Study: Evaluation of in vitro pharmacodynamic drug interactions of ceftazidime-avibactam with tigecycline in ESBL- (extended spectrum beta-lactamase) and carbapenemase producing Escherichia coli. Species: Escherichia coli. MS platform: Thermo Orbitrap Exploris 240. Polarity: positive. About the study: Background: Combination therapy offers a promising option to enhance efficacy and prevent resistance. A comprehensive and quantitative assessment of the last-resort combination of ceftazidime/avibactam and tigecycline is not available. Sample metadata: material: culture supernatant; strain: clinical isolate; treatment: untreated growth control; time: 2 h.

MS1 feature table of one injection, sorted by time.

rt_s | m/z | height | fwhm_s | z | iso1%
433 | 279.122 | 1.5e6 | 6 | - | -
433 | 171.113 | 1.2e6 | 6 | - | -
433 | 523.239 | 1.2e6 | 6 | 1 | 30
434 | 301.115 | 7.3e5 | 6 | - | -
434 | 228.417 | 6.4e5 | 11 | - | -
435 | 557.260 | 5.0e6 | 5 | 1 | 32
435 | 70.064 | 3.5e6 | 6 | - | -
435 | 280.131 | 2.7e6 | 5 | - | -
435 | 69.784 | 8.2e5 | 5 | - | -
435 | 568.297 | 7.7e5 | 9 | 1 | 32
435 | 571.417 | 2.0e6 | 8 | 1 | 38
435 | 120.065 | 1.9e6 | 65 | - | -
435 | 220.131 | 1.1e6 | 9 | - | -
435 | 280.129 | 8.9e5 | 8 | - | -
435 | 60.043 | 5.3e5 | 10 | - | -
435 | 60.044 | 5.1e5 | 14 | - | -
436 | 447.244 | 4.3e6 | 6 | 1 | 20
436 | 219.127 | 1.1e6 | 10 | - | -
436 | 219.128 | 9.6e5 | 7 | - | -
436 | 69.070 | 8.1e5 | 4 | - | -
436 | 607.308 | 5.8e5 | 5 | - | -
437 | 329.182 | 5.3e6 | 7 | 1 | 13
437 | 692.360 | 2.2e6 | 4 | 1 | 36
437 | 475.239 | 9.3e5 | 6 | - | -
437 | 350.174 | 5.3e5 | 6 | - | -
438 | 260.160 | 1.5e6 | 5 | - | -
438 | 251.114 | 1.1e6 | 6 | - | -
438 | 276.134 | 7.9e5 | 5 | - | -
438 | 285.101 | 7.7e5 | 7 | - | -
438 | 746.454 | 5.4e5 | 9 | 1 | 42
439 | 436.216 | 6.9e6 | 6 | 1 | 16
439 | 626.350 | 3.8e6 | 6 | 1 | 39
439 | 613.366 | 1.2e6 | 5 | 1 | 44
439 | 452.190 | 1.2e6 | 6 | 1 | 29
439 | 302.171 | 9.8e5 | 23 | 1 | 19
439 | 404.226 | 9.7e5 | 5 | - | -
439 | 305.113 | 9.6e5 | 6 | - | -
439 | 291.155 | 7.0e5 | 7 | - | -
439 | 360.155 | 6.2e5 | 7 | - | -
439 | 594.360 | 5.7e5 | 5 | - | -
439 | 478.287 | 5.6e5 | 6 | - | -
440 | 272.197 | 3.9e6 | 6 | 1 | 18
440 | 468.281 | 1.1e6 | 12 | 1 | 28
440 | 383.241 | 8.4e5 | 7 | - | -
440 | 358.208 | 6.3e5 | 6 | - | -
440 | 303.202 | 5.5e5 | 7 | - | -
441 | 373.208 | 6.9e5 | 6 | - | -
441 | 274.176 | 6.5e5 | 10 | - | -
442 | 410.203 | 1.8e6 | 6 | 1 | 25
442 | 283.126 | 1.6e6 | 7 | 1 | 14
442 | 173.092 | 1.4e6 | 6 | - | -
442 | 331.208 | 9.3e5 | 6 | - | -
442 | 385.219 | 9.2e5 | 7 | - | -
442 | 175.090 | 8.7e5 | 6 | - | -
442 | 152.054 | 6.5e5 | 9 | - | -
442 | 244.130 | 6.2e5 | 9 | - | -
443 | 330.059 | 2.4e6 | 5 | - | -
443 | 225.123 | 1.0e6 | 8 | - | -
443 | 353.182 | 5.3e5 | 8 | - | -
443 | 332.181 | 5.1e5 | 10 | - | -
444 | 461.260 | 6.8e5 | 12 | - | -
444 | 458.192 | 6.4e5 | 6 | 1 | 25
444 | 347.171 | 5.4e5 | 5 | - | -
445 | 197.128 | 3.0e6 | 7 | 1 | 14
445 | 120.081 | 2.6e6 | 15 | - | -
445 | 383.200 | 1.4e6 | 6 | - | -
445 | 192.086 | 1.3e6 | 7 | - | -
445 | 74.060 | 7.9e5 | 19 | - | -
445 | 242.150 | 6.7e5 | 6 | - | -
446 | 214.127 | 5.0e6 | 31 | - | -
446 | 371.228 | 2.2e6 | 5 | 1 | 15
446 | 401.287 | 2.0e6 | 6 | - | -
446 | 440.213 | 1.1e6 | 5 | 1 | 24
446 | 132.065 | 1.0e6 | 66 | - | -
446 | 500.355 | 8.2e5 | 7 | 1 | 21
446 | 452.213 | 6.7e5 | 8 | - | -
447 | 460.312 | 4.6e6 | 5 | 1 | 18
447 | 338.171 | 3.3e6 | 5 | 1 | 19
447 | 526.323 | 2.6e6 | 10 | 1 | 26
447 | 313.121 | 1.3e6 | 6 | - | -
447 | 502.286 | 1.2e6 | 4 | - | -
447 | 454.302 | 9.4e5 | 12 | 1 | 25
447 | 579.334 | 8.8e5 | 4 | - | -
447 | 154.086 | 7.3e5 | 10 | - | -
448 | 581.328 | 4.9e6 | 4 | 1 | 26
448 | 489.302 | 2.6e6 | 4 | - | -
448 | 312.153 | 2.3e6 | 4 | 1 | 15
448 | 509.211 | 2.2e6 | 5 | 1 | 25
448 | 299.100 | 1.4e6 | 4 | - | -
448 | 271.153 | 1.1e6 | 4 | - | -
448 | 570.324 | 5.9e5 | 6 | - | -
448 | 376.127 | 2.5e6 | 4 | - | -
448 | 74.060 | 1.9e6 | 5 | - | -
448 | 143.081 | 1.5e6 | 6 | 1 | 8
448 | 90.055 | 1.4e6 | 55 | - | -
448 | 285.101 | 1.2e6 | 6 | 1 | 21
448 | 219.127 | 9.6e5 | 5 | - | -
448 | 373.280 | 9.0e5 | 10 | 1 | 24
448 | 291.074 | 8.7e5 | 5 | - | -
448 | 116.068 | 8.2e5 | 8 | - | -
448 | 650.290 | 7.7e5 | 6 | - | -
448 | 241.116 | 7.4e5 | 5 | - | -
448 | 438.175 | 6.2e5 | 3 | - | -
448 | 565.237 | 6.0e5 | 5 | - | -
448 | 155.118 | 5.2e5 | 7 | - | -
448 | 275.139 | 5.1e5 | 6 | - | -
449 | 183.113 | 6.5e6 | 5 | 1 | 8
449 | 452.190 | 4.9e6 | 6 | 1 | 18
449 | 366.082 | 2.5e6 | 3 | - | -
449 | 293.163 | 7.9e5 | 5 | - | -
449 | 425.179 | 6.0e5 | 6 | - | -
449 | 201.136 | 5.5e5 | 6 | - | -
450 | 295.045 | 6.9e6 | 5 | 1 | 10
450 | 183.084 | 5.9e6 | 9 | 1 | 6
450 | 513.172 | 4.2e6 | 4 | - | -
450 | 323.057 | 2.6e6 | 6 | - | -
450 | 346.197 | 2.1e6 | 6 | 1 | 17
450 | 521.117 | 8.0e5 | 3 | - | -
450 | 384.153 | 5.7e5 | 6 | - | -
450 | 182.086 | 5.2e5 | 8 | - | -
451 | 188.101 | 2.6e6 | 11 | - | -
451 | 147.044 | 1.5e6 | 12 | 1 | 14
451 | 490.146 | 1.3e6 | 6 | 1 | 22
451 | 119.049 | 9.1e5 | 13 | - | -
451 | 171.075 | 6.5e5 | 10 | - | -
451 | 352.138 | 6.1e5 | 5 | - | -
451 | 714.190 | 5.8e5 | 5 | 1 | 44
451 | 383.100 | 5.7e5 | 6 | - | -
451 | 514.075 | 5.4e5 | 4 | - | -
452 | 136.075 | 6.3e6 | 12 | 1 | 9
452 | 123.044 | 1.7e6 | 12 | 1 | 11
452 | 433.219 | 1.3e6 | 7 | 1 | 23
452 | 210.064 | 1.1e6 | 4 | - | -
452 | 284.100 | 9.5e5 | 5 | - | -
453 | 420.153 | 6.1e6 | 6 | 1 | 21
453 | 440.166 | 1.8e6 | 5 | 1 | 25
453 | 333.084 | 1.7e6 | 5 | 1 | 13
453 | 555.133 | 1.4e6 | 5 | - | -
453 | 458.109 | 1.4e6 | 6 | 1 | 21
453 | 517.177 | 1.1e6 | 5 | 1 | 21
453 | 297.048 | 8.7e5 | 5 | - | -
453 | 62.060 | 7.9e5 | 8 | - | -
453 | 371.040 | 5.1e5 | 6 | - | -
454 | 335.004 | 4.6e6 | 6 | 1 | 11
454 | 382.137 | 3.9e6 | 5 | 1 | 16
454 | 104.070 | 3.5e6 | 5 | - | -
454 | 259.092 | 2.5e6 | 5 | 1 | 11
454 | 372.960 | 1.6e6 | 5 | - | -
454 | 593.088 | 8.1e5 | 4 | - | -
454 | 477.022 | 5.3e5 | 6 | - | -
455 | 329.030 | 5.2e5 | 6 | - | -
456 | 570.324 | 1.7e6 | 6 | 1 | 27
456 | 87.044 | 1.2e6 | 6 | - | -
456 | 86.060 | 9.5e5 | 6 | - | -
456 | 122.924 | 7.5e5 | 6 | - | -
456 | 608.280 | 5.4e5 | 6 | 1 | 27
457 | 407.265 | 5.5e6 | 7 | 1 | 23
457 | 400.201 | 1.3e6 | 4 | - | -
457 | 239.154 | 1.2e6 | 4 | - | -
457 | 473.227 | 9.7e5 | 5 | 1 | 20
457 | 439.242 | 6.8e5 | 6 | - | -
457 | 379.007 | 5.2e5 | 6 | - | -
458 | 435.271 | 6.3e6 | 7 | 1 | 21
458 | 150.058 | 5.2e6 | 6 | - | -
458 | 281.101 | 4.5e6 | 5 | 1 | 13
458 | 292.117 | 2.8e6 | 4 | 1 | 13
458 | 164.092 | 1.3e6 | 4 | - | -
458 | 445.221 | 1.2e6 | 6 | 1 | 22
458 | 244.213 | 1.1e6 | 6 | - | -
458 | 254.161 | 9.3e5 | 4 | - | -
458 | 146.081 | 6.0e5 | 4 | - | -
458 | 212.842 | 5.3e5 | 7 | - | -
459 | 117.074 | 3.3e6 | 4 | - | -
459 | 265.035 | 1.6e6 | 5 | - | -
459 | 612.334 | 7.8e5 | 24 | 1 | 37
460 | 275.207 | 4.4e6 | 24 | - | -
460 | 509.211 | 2.8e6 | 4 | 1 | 22
460 | 120.081 | 2.1e6 | 8 | - | -
460 | 404.169 | 1.7e6 | 4 | 1 | 14
460 | 411.236 | 1.4e6 | 4 | - | -
460 | 225.171 | 9.9e5 | 4 | - | -
460 | 317.089 | 7.2e5 | 4 | - | -
460 | 376.127 | 6.9e5 | 5 | - | -
460 | 592.248 | 6.8e5 | 5 | - | -
460 | 521.248 | 6.7e5 | 4 | - | -
460 | 338.171 | 5.8e5 | 6 | - | -
460 | 425.179 | 5.2e5 | 3 | - | -
461 | 289.062 | 2.8e6 | 4 | - | -
461 | 420.153 | 2.0e6 | 6 | 1 | 19
461 | 454.302 | 1.8e6 | 21 | 1 | 25
461 | 328.127 | 1.3e6 | 6 | 1 | 12
461 | 226.118 | 7.1e5 | 6 | - | -
461 | 371.229 | 5.7e5 | 6 | - | -
462 | 427.255 | 1.6e6 | 6 | 1 | 24
462 | 471.256 | 1.4e6 | 6 | 1 | 25
462 | 500.355 | 1.4e6 | 6 | 1 | 23
462 | 74.060 | 1.0e6 | 5 | - | -
462 | 400.219 | 5.7e5 | 7 | - | -
462 | 162.112 | 5.1e5 | 7 | - | -
463 | 571.265 | 2.1e6 | 6 | 1 | 24
463 | 190.053 | 9.3e5 | 5 | - | -
463 | 233.095 | 8.9e5 | 5 | - | -
464 | 447.245 | 1.7e6 | 5 | 1 | 26
465 | 120.081 | 2.5e6 | 18 | - | -
465 | 373.208 | 7.6e5 | 7 | 1 | 20
465 | 589.366 | 5.8e5 | 9 | 1 | 30
466 | 225.098 | 5.2e6 | 7 | 1 | 10
466 | 290.171 | 4.1e6 | 6 | 1 | 14
466 | 173.128 | 3.5e6 | 7 | 1 | 8
466 | 201.123 | 2.3e6 | 7 | 1 | 9
466 | 555.386 | 1.1e6 | 13 | - | -
466 | 740.392 | 6.9e5 | 9 | 1 | 38
467 | 143.081 | 1.6e6 | 7 | - | -
467 | 300.203 | 1.1e6 | 5 | 1 | 16
467 | 215.127 | 8.8e5 | 5 | - | -
467 | 116.073 | 6.1e5 | 6 | - | -
467 | 454.266 | 5.3e5 | 10 | 1 | 26
468 | 554.292 | 1.5e6 | 11 | 1 | 31
468 | 199.108 | 1.4e6 | 6 | 1 | 14
468 | 277.085 | 1.1e6 | 5 | 1 | 13
468 | 721.387 | 8.3e5 | 15 | 1 | 37
468 | 173.092 | 8.2e5 | 6 | - | -
469 | 150.058 | 6.9e6 | 23 | - | -
469 | 272.197 | 2.7e6 | 6 | 1 | 14
469 | 259.153 | 1.1e6 | 4 | - | -
470 | 246.145 | 1.4e6 | 6 | - | -
470 | 129.102 | 7.1e5 | 7 | - | -
470 | 157.097 | 5.2e5 | 6 | - | -
471 | 570.324 | 3.8e6 | 8 | 1 | 31
471 | 303.202 | 1.0e6 | 15 | - | -
471 | 424.207 | 6.5e5 | 6 | 1 | 33
471 | 230.150 | 3.8e6 | 5 | 1 | 9
471 | 359.265 | 2.5e6 | 15 | 1 | 21
471 | 341.182 | 2.4e6 | 6 | 1 | 20
471 | 271.153 | 5.8e5 | 5 | - | -
472 | 222.076 | 1.8e6 | 6 | 1 | 15
472 | 302.171 | 1.0e6 | 6 | 1 | 18
473 | 203.139 | 1.1e6 | 41 | - | -
474 | 483.292 | 5.5e6 | 8 | 1 | 27
474 | 117.074 | 3.2e6 | 8 | 1 | 3
474 | 148.097 | 5.8e5 | 9 | - | -
474 | 412.182 | 5.6e5 | 7 | - | -
475 | 719.417 | 1.1e6 | 5 | 1 | 35
475 | 213.160 | 1.1e6 | 7 | 1 | 14
475 | 305.134 | 8.8e5 | 9 | 1 | 15
475 | 778.408 | 8.4e5 | 16 | 1 | 37
475 | 546.313 | 7.8e5 | 5 | 1 | 35
475 | 461.260 | 6.4e5 | 6 | - | -
475 | 398.168 | 5.4e5 | 7 | 1 | 25
476 | 143.118 | 7.0e5 | 7 | - | -
477 | 405.213 | 4.3e6 | 12 | 1 | 20
477 | 364.197 | 7.3e5 | 7 | 1 | 19
477 | 245.149 | 5.4e5 | 9 | - | -
478 | 90.055 | 1.0e6 | 11 | - | -
478 | 320.181 | 9.4e5 | 7 | 1 | 18
478 | 378.169 | 7.4e5 | 6 | - | -
478 | 674.349 | 6.4e5 | 11 | 1 | 40
478 | 276.211 | 5.5e5 | 24 | - | -
479 | 357.213 | 2.8e6 | 9 | 1 | 17
479 | 879.455 | 1.5e6 | 9 | 1 | 50
479 | 598.330 | 1.2e6 | 9 | 1 | 33
480 | 277.118 | 3.3e6 | 6 | 1 | 18
480 | 535.250 | 2.0e6 | 7 | 1 | 22
480 | 227.655 | 8.5e5 | 21 | - | -
480 | 206.102 | 5.7e5 | 6 | - | -
480 | 507.244 | 5.1e5 | 18 | - | -
481 | 104.070 | 5.1e6 | 3 | 1 | 7
481 | 290.171 | 3.7e6 | 6 | 1 | 12
481 | 175.108 | 2.4e6 | 7 | 1 | 11
481 | 188.105 | 2.0e6 | 6 | - | -
481 | 229.118 | 1.1e6 | 6 | - | -
481 | 129.102 | 7.7e5 | 6 | - | -
481 | 344.145 | 7.6e5 | 7 | - | -
481 | 346.197 | 7.2e5 | 5 | - | -
481 | 430.172 | 6.0e5 | 8 | 1 | 32
481 | 294.145 | 5.1e5 | 14 | - | -
482 | 217.082 | 3.8e6 | 5 | - | -
483 | 715.063 | 6.6e5 | 9 | - | -
483 | 336.053 | 5.6e5 | 8 | - | -
484 | 187.110 | 2.2e6 | 4 | - | -
484 | 187.113 | 8.1e5 | 12 | - | -
484 | 340.047 | 7.6e5 | 10 | - | -
484 | 713.066 | 7.5e5 | 11 | - | -
484 | 711.069 | 6.7e5 | 8 | 1 | 14
484 | 267.101 | 6.6e5 | 11 | - | -
484 | 179.040 | 5.1e5 | 9 | - | -
484 | 201.123 | 1.5e6 | 10 | - | -
484 | 74.060 | 1.3e6 | 10 | - | -
484 | 338.050 | 8.1e5 | 11 | - | -
484 | 285.047 | 7.2e5 | 11 | - | -
485 | 148.097 | 5.1e5 | 6 | - | -
486 | 90.055 | 6.3e5 | 6 | - | -
487 | 305.134 | 5.3e6 | 6 | 1 | 15
487 | 182.048 | 5.4e5 | 5 | - | -
488 | 277.085 | 3.6e6 | 7 | 1 | 12
488 | 424.208 | 6.7e5 | 7 | 1 | 19
488 | 463.185 | 6.4e5 | 6 | 1 | 24
488 | 247.111 | 6.1e5 | 11 | 1 | 12
488 | 279.170 | 5.8e5 | 15 | 1 | 24
488 | 295.165 | 5.2e5 | 9 | - | -
489 | 263.139 | 2.9e6 | 11 | 1 | 17
489 | 257.149 | 2.6e6 | 11 | 1 | 16
489 | 185.092 | 1.2e6 | 6 | - | -
489 | 359.265 | 1.1e6 | 6 | - | -
489 | 148.060 | 9.0e5 | 10 | - | -
489 | 239.139 | 6.3e5 | 11 | - | -
489 | 291.134 | 6.2e5 | 9 | 1 | 18
489 | 197.128 | 6.0e5 | 12 | - | -
489 | 385.219 | 5.1e5 | 8 | - | -
490 | 130.050 | 2.9e6 | 9 | 1 | 7
490 | 174.087 | 2.4e6 | 6 | - | -
490 | 258.108 | 8.9e5 | 5 | 1 | 23
490 | 225.123 | 8.1e5 | 11 | 1 | 12
490 | 447.245 | 7.0e5 | 7 | 1 | 24
490 | 305.113 | 6.3e5 | 6 | 1 | 20
491 | 344.181 | 6.0e6 | 7 | 1 | 18
491 | 192.086 | 5.3e6 | 6 | 1 | 8
491 | 86.096 | 5.1e6 | 7 | - | -
491 | 230.150 | 3.1e6 | 7 | 1 | 12
491 | 253.118 | 2.9e6 | 5 | 1 | 15
491 | 169.097 | 1.6e6 | 6 | - | -
491 | 410.203 | 1.0e6 | 4 | - | -
491 | 336.159 | 1.0e6 | 5 | 1 | 16
491 | 199.108 | 9.9e5 | 7 | 1 | 11
491 | 262.148 | 9.4e5 | 16 | - | -
491 | 267.108 | 9.3e5 | 5 | 1 | 17
491 | 531.277 | 9.3e5 | 7 | 1 | 27
491 | 322.139 | 8.1e5 | 4 | - | -
491 | 211.144 | 7.7e5 | 13 | 1 | 16
491 | 292.129 | 7.6e5 | 9 | 1 | 15
491 | 102.055 | 6.6e5 | 9 | - | -
491 | 527.282 | 6.2e5 | 5 | - | -
491 | 358.216 | 6.2e5 | 9 | - | -
491 | 582.287 | 6.2e5 | 6 | - | -
491 | 281.149 | 5.9e5 | 10 | 1 | 17
492 | 401.287 | 1.6e6 | 7 | 1 | 18
492 | 291.097 | 1.3e6 | 3 | - | -
492 | 435.271 | 6.1e5 | 5 | 1 | 21
492 | 171.076 | 5.7e5 | 7 | - | -
494 | 297.189 | 1.2e6 | 3 | - | -
494 | 299.959 | 1.2e6 | 4 | - | -
494 | 319.171 | 9.7e5 | 3 | - | -
494 | 242.938 | 9.2e5 | 3 | - | -
494 | 279.131 | 8.3e5 | 5 | - | -
494 | 265.116 | 5.7e5 | 5 | - | -
494 | 575.240 | 5.0e5 | 3 | - | -
494 | 392.795 | 5.0e5 | 3 | - | -
495 | 174.014 | 5.2e6 | 5 | 1 | 4
495 | 162.998 | 3.2e6 | 4 | - | -
495 | 309.988 | 2.1e6 | 6 | 1 | 8
495 | 184.980 | 2.1e6 | 5 | - | -
495 | 242.001 | 8.2e5 | 5 | - | -
495 | 445.963 | 7.0e5 | 5 | - | -
495 | 377.976 | 6.7e5 | 5 | - | -
495 | 513.950 | 5.2e5 | 5 | - | -
495 | 251.136 | 5.1e5 | 6 | - | -
496 | 702.862 | 4.8e6 | 6 | 1 | 12
496 | 548.827 | 1.6e6 | 8 | 1 | 7
496 | 750.792 | 1.5e6 | 7 | - | -
496 | 684.801 | 1.2e6 | 8 | - | -
496 | 818.779 | 9.5e5 | 7 | - | -
496 | 820.776 | 6.7e5 | 7 | 1 | 20
496 | 194.022 | 5.7e5 | 9 | - | -
497 | 556.859 | 6.3e6 | 7 | 1 | 9
497 | 352.897 | 6.0e6 | 8 | 1 | 5
497 | 624.846 | 5.7e6 | 7 | 1 | 10
497 | 692.833 | 4.0e6 | 6 | 1 | 12
497 | 160.034 | 3.6e6 | 9 | 1 | 7
497 | 770.849 | 3.0e6 | 6 | 1 | 14
497 | 760.821 | 2.8e6 | 6 | 1 | 16
497 | 294.939 | 2.8e6 | 7 | 1 | 5
497 | 614.817 | 2.2e6 | 8 | 1 | 8
497 | 828.808 | 2.0e6 | 6 | 1 | 15
497 | 176.066 | 1.8e6 | 9 | 1 | 9
497 | 838.837 | 1.8e6 | 6 | 1 | 17
497 | 296.009 | 1.4e6 | 7 | 1 | 8
497 | 752.789 | 1.0e6 | 7 | 1 | 13
497 | 64.016 | 7.1e5 | 15 | - | -
497 | 298.025 | 5.8e5 | 7 | - | -
497 | 896.795 | 6.5e5 | 6 | 1 | 26
498 | 162.050 | 1.4e6 | 9 | - | -
498 | 210.050 | 7.3e5 | 8 | - | -
498 | 312.040 | 6.8e5 | 7 | - | -
498 | 134.019 | 5.4e5 | 8 | - | -
499 | 546.830 | 2.6e6 | 8 | 1 | 7
499 | 682.805 | 1.8e6 | 7 | - | -
499 | 284.910 | 8.5e5 | 9 | - | -
500 | 82.945 | 6.6e6 | 9 | - | -
500 | 70.065 | 2.8e6 | 6 | - | -
500 | 478.843 | 2.8e6 | 9 | - | -
500 | 480.840 | 1.9e6 | 9 | - | -
500 | 297.189 | 9.5e5 | 4 | - | -
500 | 674.773 | 8.7e5 | 9 | - | -
500 | 319.171 | 6.4e5 | 5 | - | -
500 | 740.763 | 5.2e5 | 9 | - | -
500 | 148.935 | 5.0e5 | 13 | - | -
501 | 410.856 | 4.7e6 | 10 | 1 | 5
501 | 402.824 | 2.7e6 | 6 | - | -
501 | 342.868 | 2.4e6 | 6 | - | -
501 | 470.811 | 1.6e6 | 6 | - | -
